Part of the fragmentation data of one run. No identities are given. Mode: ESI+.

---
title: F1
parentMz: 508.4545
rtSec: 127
moz: [88.112,147.019,321.027,322.033,323.031,337.182,377.086,378.091,379.098,434.145,434.169,435.157,491.220,508.459]
h: [25,8,7,14,17,5,11,31,48,12,6,49,96,100]

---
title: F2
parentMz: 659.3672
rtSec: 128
moz: [87.055,128.116,129.101,129.140,460.276,659.367]
h: [14,4,64,3,9,100]

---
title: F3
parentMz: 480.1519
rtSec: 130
moz: [59.063,149.046,167.054,207.032,223.063,266.997,281.050,297.082,341.028,355.071,371.103,445.120,463.128,480.154]
h: [6,14,14,33,84,13,100,71,6,37,42,32,54,10]

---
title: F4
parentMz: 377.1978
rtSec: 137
moz: [295.196,317.190,336.219,377.197]
h: [100,8,9,46]

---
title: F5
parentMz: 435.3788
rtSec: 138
moz: [59.063,80.949,279.209,352.203,353.237,377.195,377.215,382.321,400.332,417.269,417.343,418.317,418.355,435.378]
h: [16,3,4,4,4,23,5,4,3,5,10,5,5,100]

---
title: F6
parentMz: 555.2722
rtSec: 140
moz: [122.071,421.195,434.309,497.297,555.269]
h: [40,2,51,3,100]

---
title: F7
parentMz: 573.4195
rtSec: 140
moz: [147.982,217.054,261.049,453.185,453.219,454.181,471.199,491.283,513.098,513.193,513.313,556.229,556.356,573.415]
h: [1,4,2,29,4,2,3,3,2,1,2,2,3,100]

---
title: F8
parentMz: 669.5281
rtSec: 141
moz: [59.062,139.123,390.298,549.284,551.442,596.254,609.223,609.305,609.457,639.322,652.267,652.306,652.335,669.526]
h: [3,4,3,8,3,3,6,3,4,3,2,3,10,100]

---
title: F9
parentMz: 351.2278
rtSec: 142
moz: [89.060,151.096,152.100,197.122,316.205,333.304,334.305,351.227]
h: [2,21,5,2,3,3,46,100]

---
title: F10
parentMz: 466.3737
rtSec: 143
moz: [133.086,220.125,224.148,235.119,235.148,236.151,239.145,239.161,267.149,282.112,331.146,332.149,346.212,466.376]
h: [11,12,7,8,14,26,26,7,7,8,15,30,28,100]

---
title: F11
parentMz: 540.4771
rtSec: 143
moz: [89.061,133.086,177.112,327.202,523.420]
h: [11,23,12,100,22]

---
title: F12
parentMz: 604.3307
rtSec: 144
moz: [74.096,300.294,386.163,441.318,463.337,500.144,526.166,586.377]
h: [31,38,100,46,47,16,33,70]

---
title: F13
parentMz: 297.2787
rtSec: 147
moz: [121.030,149.022,150.026,205.090,206.089,256.261,279.159,280.164,297.281]
h: [5,97,100,11,24,21,6,33,5]

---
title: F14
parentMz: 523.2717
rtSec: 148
moz: [59.063,223.150,235.149,327.203,366.324,384.326,403.211,434.318,463.167,463.220,463.241,463.269,506.330,523.275]
h: [11,2,1,2,2,2,26,2,2,3,2,4,3,100]

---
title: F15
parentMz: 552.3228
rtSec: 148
moz: [59.062,88.112,120.091,133.065,199.137,220.127,235.150,279.150,428.979,465.225,476.220,534.384,535.304,552.317]
h: [2,16,2,2,3,2,1,3,1,4,12,1,4,100]

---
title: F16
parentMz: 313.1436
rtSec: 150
moz: [91.055,97.065,149.024,193.099,205.083,205.102,212.118,235.148,239.067,263.227,281.242,295.200,296.200,313.145]
h: [84,4,100,8,26,6,5,4,4,5,13,7,10,63]

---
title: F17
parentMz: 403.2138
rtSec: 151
moz: [321.209,343.197,362.236,385.306,386.341,403.215]
h: [80,9,9,7,3,100]

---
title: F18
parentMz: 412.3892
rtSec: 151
moz: [59.063,88.116,227.135,311.247,327.230,354.234,376.318,395.383,412.387]
h: [21,1,2,1,5,5,11,3,100]

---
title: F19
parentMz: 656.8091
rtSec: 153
moz: [526.186,527.186,581.244,582.247,583.249,637.309,639.312,640.312,654.330,656.809]
h: [5,9,19,11,41,51,100,16,7,17]

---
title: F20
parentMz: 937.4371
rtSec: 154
moz: [219.174,301.142,583.388,584.390,637.306,638.306,654.332,655.344,659.287,937.439]
h: [5,34,13,6,19,10,8,7,97,100]

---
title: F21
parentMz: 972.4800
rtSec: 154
moz: [525.178,581.243,637.305,638.313,654.332,655.337,972.482]
h: [4,22,100,17,45,6,26]

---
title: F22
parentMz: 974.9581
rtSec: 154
moz: [581.242,637.306,638.311,639.310,640.311,654.332,655.338,659.287,660.291,974.960]
h: [15,100,18,9,5,19,5,73,6,63]

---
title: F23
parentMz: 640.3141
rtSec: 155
moz: [395.094,527.184,528.189,583.249,584.251,640.313]
h: [2,5,7,12,39,100]

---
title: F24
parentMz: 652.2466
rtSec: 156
moz: [184.073,579.227,581.241,635.288,635.336,637.303,643.318,644.314]
h: [11,17,8,100,5,21,6,15]

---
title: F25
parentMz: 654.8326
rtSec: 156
moz: [337.024,393.087,469.119,525.181,526.185,581.243,582.247,637.305,638.311]
h: [8,8,5,23,4,71,19,100,63]

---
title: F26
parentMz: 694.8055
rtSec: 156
moz: [59.063,407.284,469.124,525.173,579.537,581.237,637.302,654.329,656.278,686.289,693.160,694.803]
h: [47,4,7,13,51,35,100,11,29,44,4,96]

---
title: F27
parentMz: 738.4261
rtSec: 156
moz: [102.091,102.128,525.182,581.238,637.306,659.283]
h: [10,45,6,34,100,5]

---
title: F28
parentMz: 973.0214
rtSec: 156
moz: [525.179,581.242,582.246,637.304,638.310,639.313,654.332,655.337]
h: [4,22,11,100,68,6,39,24]

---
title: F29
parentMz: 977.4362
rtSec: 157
moz: [659.286,660.289,977.438]
h: [100,8,85]

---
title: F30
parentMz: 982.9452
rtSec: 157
moz: [581.244,637.303,638.308,654.328,675.261,676.255,982.947]
h: [13,94,7,19,100,7,51]

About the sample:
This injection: run type: pooled QC; method: positive mode QTOF
Data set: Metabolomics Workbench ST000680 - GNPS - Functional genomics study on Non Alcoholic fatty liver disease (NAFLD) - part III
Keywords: Metabolomics Workbench, ST000680, MS analysis
